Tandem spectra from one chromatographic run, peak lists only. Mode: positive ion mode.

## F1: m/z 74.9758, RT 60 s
56.965 643
57.045 658
58.029 999
58.053 29
68.879 27

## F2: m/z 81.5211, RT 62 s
56.965 999
79.012 48
79.018 60
79.055 234

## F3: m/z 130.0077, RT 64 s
60.958 31
60.987 93
68.953 37
74.024 28
78.998 206
84.045 38
84.081 28
88.953 64
88.991 37
97.008 999
102.022 63
106.963 21
107.001 48
120.024 148

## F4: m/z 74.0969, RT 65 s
56.050 339
57.034 79
57.071 22
74.097 999

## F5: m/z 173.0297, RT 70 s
51.941 61
56.965 89
60.987 54
67.055 66
67.935 69
72.938 52
78.997 93
80.993 71
90.904 452
93.037 51
97.008 164
99.004 521
122.019 999
131.930 82
132.003 191
149.940 223
149.961 72
150.014 932

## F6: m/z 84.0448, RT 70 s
56.050 184
67.055 9
84.045 999

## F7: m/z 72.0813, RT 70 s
53.039 12
55.018 22
55.055 361
56.050 14
57.058 116
72.081 999

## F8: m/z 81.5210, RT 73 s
51.964 53
56.965 999
56.993 48
68.957 46
79.055 163

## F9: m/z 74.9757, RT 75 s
56.965 581
57.045 614
58.029 999
58.053 45

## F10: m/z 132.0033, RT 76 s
56.965 36
60.987 163
61.011 405
68.050 65
72.938 95
78.997 180
80.993 77
86.061 21
86.097 36
90.904 69
94.037 33
97.008 380
99.004 723
104.009 28
122.019 999

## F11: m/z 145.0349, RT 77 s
60.987 112
62.930 55
71.050 21
75.027 109
78.998 148
84.960 40
93.037 182
97.008 312
99.004 31
99.044 44
104.009 35
121.966 66
122.019 999

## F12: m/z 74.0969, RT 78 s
56.050 302
57.034 88
57.070 27
57.072 7
63.914 8
72.081 20
74.097 999

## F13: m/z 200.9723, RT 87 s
56.965 242
84.960 999
102.971 141
105.004 45
113.986 57
116.988 83
131.974 46
131.997 108
134.999 326
144.983 45
150.007 83
153.009 132
162.994 346
173.023 57
174.007 69
183.008 72
190.988 160
200.973 72

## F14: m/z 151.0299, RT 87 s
68.983 377
69.984 999
82.014 165
83.015 665
83.017 98
86.993 241
87.994 666
92.950 53
100.025 149
101.025 542
101.028 80
105.003 68
106.004 191
110.009 68
111.010 358
111.012 54
128.019 182
129.020 776

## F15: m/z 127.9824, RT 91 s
68.983 999
82.014 498
86.993 698
100.025 370
105.003 208
110.009 120
118.035 47

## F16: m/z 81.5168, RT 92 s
62.024 520
71.030 999

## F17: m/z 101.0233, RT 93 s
56.965 999
70.013 206
79.018 232

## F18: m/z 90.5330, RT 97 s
56.965 999
70.013 80
79.018 76

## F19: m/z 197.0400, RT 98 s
56.965 23
68.983 347
82.014 237
84.960 21
86.993 350
100.025 343
105.004 169
110.009 190
118.035 51
128.019 999
146.030 108
151.035 20

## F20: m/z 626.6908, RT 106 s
122.925 998
206.886 999
290.847 105

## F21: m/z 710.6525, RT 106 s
122.925 828
206.886 999
290.847 195

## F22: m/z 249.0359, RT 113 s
82.998 93
101.009 823
113.008 101
119.019 999
129.003 516
131.019 180
137.029 58
143.019 466
147.014 778
155.019 86
159.014 90
161.029 298
173.029 60
177.024 64
189.024 653
207.035 53
221.050 50
249.036 49

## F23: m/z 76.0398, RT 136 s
58.029 316
58.066 131
59.050 81
76.040 999

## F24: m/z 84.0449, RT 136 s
56.050 193
67.030 8
76.052 8
84.045 999

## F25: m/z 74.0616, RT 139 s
50.000 29
50.914 29
51.109 28
51.272 30
56.965 36
57.045 935
57.053 424
58.029 999
58.053 34
59.285 30
60.439 29
60.889 30

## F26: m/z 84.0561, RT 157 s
56.050 144
67.030 7
67.055 5
84.056 999

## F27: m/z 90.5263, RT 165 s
56.965 999
70.013 47
79.018 120

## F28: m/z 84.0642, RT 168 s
53.003 42
56.050 999
67.030 44
67.055 53

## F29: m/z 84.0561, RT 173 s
56.050 126
67.055 5
84.056 999

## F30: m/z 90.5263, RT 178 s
56.965 999
70.013 52
72.938 22
79.018 128

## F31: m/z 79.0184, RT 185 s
56.171 21
56.965 999
58.505 70
61.011 24
63.998 144
67.510 280
76.516 23
79.018 64
79.022 189

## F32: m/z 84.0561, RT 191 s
56.050 133
59.930 6
84.056 999

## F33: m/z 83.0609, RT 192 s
50.316 38
55.055 131
55.878 43
58.212 40
67.359 42
69.358 50
75.089 41
76.533 41
79.719 43
83.061 999

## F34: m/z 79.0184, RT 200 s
56.965 999
58.505 69
61.011 42
63.998 119
67.510 283
76.516 49
79.018 37
79.022 165

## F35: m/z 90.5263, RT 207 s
56.965 999
70.013 39
72.938 27
79.018 125

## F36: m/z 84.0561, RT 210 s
56.050 103
67.030 6
67.055 7
84.056 999

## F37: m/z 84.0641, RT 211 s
56.050 999
67.030 46

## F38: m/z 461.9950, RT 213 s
56.965 999
88.937 136
98.976 803
116.986 385
134.979 283
152.989 123
155.979 169
173.989 122
188.005 807
206.016 321
219.986 119
230.015 209
237.987 278
246.010 344
261.987 132
264.021 998
279.998 281
382.038 116

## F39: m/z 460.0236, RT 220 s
101.009 118
119.019 158
131.019 129
140.056 164
158.066 105
186.043 252
204.054 571
218.028 387
228.053 81
236.026 88
244.049 121
256.048 85
262.059 999
278.036 108
346.080 81
362.057 90
364.091 94
380.082 189

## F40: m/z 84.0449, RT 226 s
56.050 215
75.037 9
84.045 999

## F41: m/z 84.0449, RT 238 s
56.050 187
67.055 14
84.045 999

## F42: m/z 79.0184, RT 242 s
53.039 23
56.965 999
58.505 92
61.011 45
63.998 176
67.510 219
76.516 48
79.022 216

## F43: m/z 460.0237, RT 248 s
101.009 89
119.019 149
131.019 128
140.055 148
168.045 109
186.043 307
204.054 596
217.038 127
218.028 999
220.049 102
236.026 172
244.048 135
262.059 999
278.036 83
346.079 89
362.057 86
364.090 107
380.081 574

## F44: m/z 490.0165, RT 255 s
56.965 976
84.960 125
97.968 94
98.976 541
116.986 287
118.948 238
200.005 396
204.036 96
216.036 514
218.016 118
234.047 165
248.008 101
248.017 94
258.047 210
266.018 124
274.041 970
292.052 999
410.070 105

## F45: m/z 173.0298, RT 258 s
56.965 45
60.987 65
72.938 36
78.998 73
80.993 63
90.904 104
97.008 147
98.976 52
99.004 491
104.009 39
116.986 25
122.019 999
131.930 22
131.974 32
132.004 190
149.940 67
150.014 875

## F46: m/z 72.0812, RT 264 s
53.039 13
55.055 446
56.050 10
57.058 159
72.081 999

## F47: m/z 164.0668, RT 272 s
60.987 63
78.998 85
97.008 165
99.004 44
100.025 117
101.009 33
104.009 26
118.035 45
119.019 46
122.019 999
143.019 45
145.035 20
146.060 36
155.019 53
161.029 27
164.070 23

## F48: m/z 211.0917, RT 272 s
56.965 38
60.987 47
68.983 84
78.997 101
80.993 50
84.960 73
86.993 156
97.008 202
99.004 999
100.025 84
105.004 254
123.014 46
126.998 253
128.019 237
146.030 51
147.050 88
147.063 150
165.074 137

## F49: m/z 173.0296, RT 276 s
56.965 87
60.987 78
72.938 52
78.998 92
80.993 55
90.904 250
97.008 142
98.976 91
99.004 491
104.009 46
122.019 999
127.104 74
131.930 52
131.974 81
132.004 174
149.940 130
149.985 46
150.014 793

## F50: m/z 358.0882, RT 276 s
60.009 55
66.904 51
80.943 56
97.056 60
162.941 61
180.218 64
196.037 999
217.850 137
217.858 118
344.355 76
358.089 223

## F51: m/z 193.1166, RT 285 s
56.965 316
98.976 999
99.004 144
99.979 143
101.026 98
110.975 125
116.986 448
128.986 213
129.020 150
134.996 142
140.041 249
146.996 172
149.046 277
152.051 100
152.985 137
158.996 275
170.996 205
177.007 181

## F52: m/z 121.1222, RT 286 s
59.914 80
78.043 91
79.098 90
92.058 197
94.074 207
95.050 96
97.060 90
98.858 82
101.137 90
104.058 999
104.976 96

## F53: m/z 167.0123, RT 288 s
56.965 67
84.960 999
102.971 69
103.054 20
104.058 122
120.081 78
121.084 585
125.986 35

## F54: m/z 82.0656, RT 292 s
53.003 999
53.998 170
55.007 42
67.990 118
69.903 42
71.030 332
78.009 51
79.077 55
82.066 105

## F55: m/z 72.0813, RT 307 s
53.039 11
55.055 468
56.050 14
57.058 171
72.081 999

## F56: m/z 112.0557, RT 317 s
56.965 58
58.962 33
59.931 42
67.055 33
68.050 35
70.066 320
70.942 95
71.061 36
79.997 33
80.035 155
84.045 37
84.081 30
88.953 60
89.002 999
89.040 144
98.008 223
100.025 76
112.059 41

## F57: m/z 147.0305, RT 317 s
55.055 72
56.058 92
60.987 109
61.011 53
64.928 87
65.006 41
78.998 110
83.069 34
97.008 189
99.003 37
99.064 29
102.046 31
119.069 29
122.019 36
123.964 117
124.015 999
142.025 100
147.031 59

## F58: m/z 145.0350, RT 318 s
60.987 155
62.930 62
75.027 37
78.998 190
93.037 34
97.008 202
99.004 34
104.009 29
121.966 72
122.019 999
145.035 23

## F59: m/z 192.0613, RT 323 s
64.928 24
68.983 149
82.014 145
86.993 288
99.003 26
100.025 390
105.003 366
105.070 38
110.009 93
118.035 90
123.014 53
123.964 71
128.019 999
146.030 165
151.024 21
151.035 73
160.066 22
169.034 54

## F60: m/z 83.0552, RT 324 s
51.769 96
53.003 206
56.050 999
60.597 119
66.850 139
71.845 126

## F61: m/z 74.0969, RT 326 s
55.086 6
56.050 180
57.034 58
57.070 22
74.097 999

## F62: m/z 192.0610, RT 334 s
64.928 32
68.943 20
68.983 172
82.014 118
86.993 286
100.025 371
105.003 277
105.070 24
110.009 107
118.035 125
123.014 32
123.964 71
128.019 999
146.030 165
146.060 25
151.024 26
151.035 60
169.035 37

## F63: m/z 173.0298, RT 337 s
60.987 79
78.997 88
80.993 91
90.904 57
97.008 122
99.004 455
104.009 52
122.019 999
131.974 22
132.004 194
145.035 28
149.940 29
150.014 902
173.030 42

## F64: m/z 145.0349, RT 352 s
60.987 174
62.930 49
75.027 41
78.998 173
80.993 22
93.037 50
97.008 189
99.004 24
104.009 44
121.966 60
122.019 999
145.035 29

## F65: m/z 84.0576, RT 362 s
56.050 143
58.911 10
84.056 999

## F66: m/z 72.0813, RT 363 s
53.039 11
55.055 410
56.050 10
57.058 157
72.081 999

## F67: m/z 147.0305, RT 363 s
55.055 53
56.058 70
60.987 111
61.011 44
64.928 133
65.006 29
78.998 111
83.069 26
91.055 48
97.008 217
99.004 34
102.046 30
119.049 30
122.019 44
123.964 152
124.015 999
142.025 103
147.031 72

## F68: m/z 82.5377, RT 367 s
55.055 94
56.050 203
62.024 208
71.030 999

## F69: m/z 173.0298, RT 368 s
56.965 30
60.987 91
78.998 92
80.993 94
90.904 42
97.008 105
99.004 488
104.009 61
122.019 999
129.057 51
132.004 171
133.052 54
145.035 31
150.014 912
173.029 177

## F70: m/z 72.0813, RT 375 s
53.039 13
55.055 421
56.050 13
57.058 149
72.081 999

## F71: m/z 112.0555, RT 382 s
56.966 80
58.961 63
60.045 38
68.012 37
70.066 370
70.942 60
71.061 37
73.079 34
80.035 292
84.056 46
84.081 36
89.002 999
89.040 261
95.013 42
98.008 271
100.025 160
101.883 33
112.059 70

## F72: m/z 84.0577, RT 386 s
50.971 11
56.050 167
84.056 999

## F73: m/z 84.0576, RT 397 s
56.050 175
67.030 20
80.015 10
84.056 999

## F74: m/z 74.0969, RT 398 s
56.050 129
57.034 39
57.070 23
74.097 999

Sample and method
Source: Arabidopsis thaliana
MS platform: Q Exactive
Extract: methanol-water (1:1)
Genotype: sulfotransferase 2a mutant
Setting: far-red enriched light
Material: leaves
Method: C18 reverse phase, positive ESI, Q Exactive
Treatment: wounding
Time: 0 h after wounding
Dataset: Athaliana WT mutant 0-6h positive mode
